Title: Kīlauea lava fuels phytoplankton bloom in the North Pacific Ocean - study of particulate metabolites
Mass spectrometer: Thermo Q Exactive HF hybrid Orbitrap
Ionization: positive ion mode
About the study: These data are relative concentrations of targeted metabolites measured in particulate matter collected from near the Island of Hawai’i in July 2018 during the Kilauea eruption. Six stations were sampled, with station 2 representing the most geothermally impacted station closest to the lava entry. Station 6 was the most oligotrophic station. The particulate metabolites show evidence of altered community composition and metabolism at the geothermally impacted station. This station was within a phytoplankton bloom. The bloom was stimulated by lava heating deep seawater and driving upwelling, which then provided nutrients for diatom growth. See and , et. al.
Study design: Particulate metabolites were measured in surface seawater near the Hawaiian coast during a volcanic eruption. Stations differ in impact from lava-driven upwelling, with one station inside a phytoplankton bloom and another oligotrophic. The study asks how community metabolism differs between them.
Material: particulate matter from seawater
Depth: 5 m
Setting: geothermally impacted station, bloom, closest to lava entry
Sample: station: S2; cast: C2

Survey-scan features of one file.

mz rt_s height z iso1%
184.0303 56 4.2e5 - -
189.1234 56 2.4e5 - -
244.0238 56 2.3e5 - -
110.5219 56 1.2e5 - -
253.0670 56 8.7e4 - -
294.7822 56 8.6e4 - -
369.0507 56 7.1e4 - -
352.8448 56 6.8e4 - -
232.8293 56 6.1e4 - -
229.1184 56 5.2e4 - -
118.9915 56 4.9e4 - -
352.7408 56 4.7e4 - -
262.0496 56 2.6e5 - -
247.9485 56 1.2e5 - -
198.1489 56 1.1e5 - -
216.0944 56 1.1e5 - -
175.0966 56 9.4e4 - -
231.8748 56 7.6e4 - -
494.0888 56 7.6e4 - -
233.8718 56 7.1e4 - -
314.7795 56 6.1e4 - -
338.7965 56 5.6e4 - -
202.9972 57 6.1e5 - -
416.1778 57 5.8e5 1 17
450.1389 57 2.5e5 - -
292.1423 57 1.8e5 - -
414.1622 57 1.7e5 - -
438.1598 57 1.6e5 - -
323.0912 57 1.2e5 - -
436.1443 57 9.2e4 - -
235.9068 57 8.5e4 - -
194.0594 57 8.1e4 - -
284.8497 57 8.1e4 - -
240.1091 57 7.8e4 - -
308.7627 57 7.2e4 - -
152.9832 57 7.1e4 - -
452.1360 57 7.0e4 - -
237.9196 57 6.6e4 - -
297.9329 57 6.2e4 - -
152.9472 57 5.2e4 - -
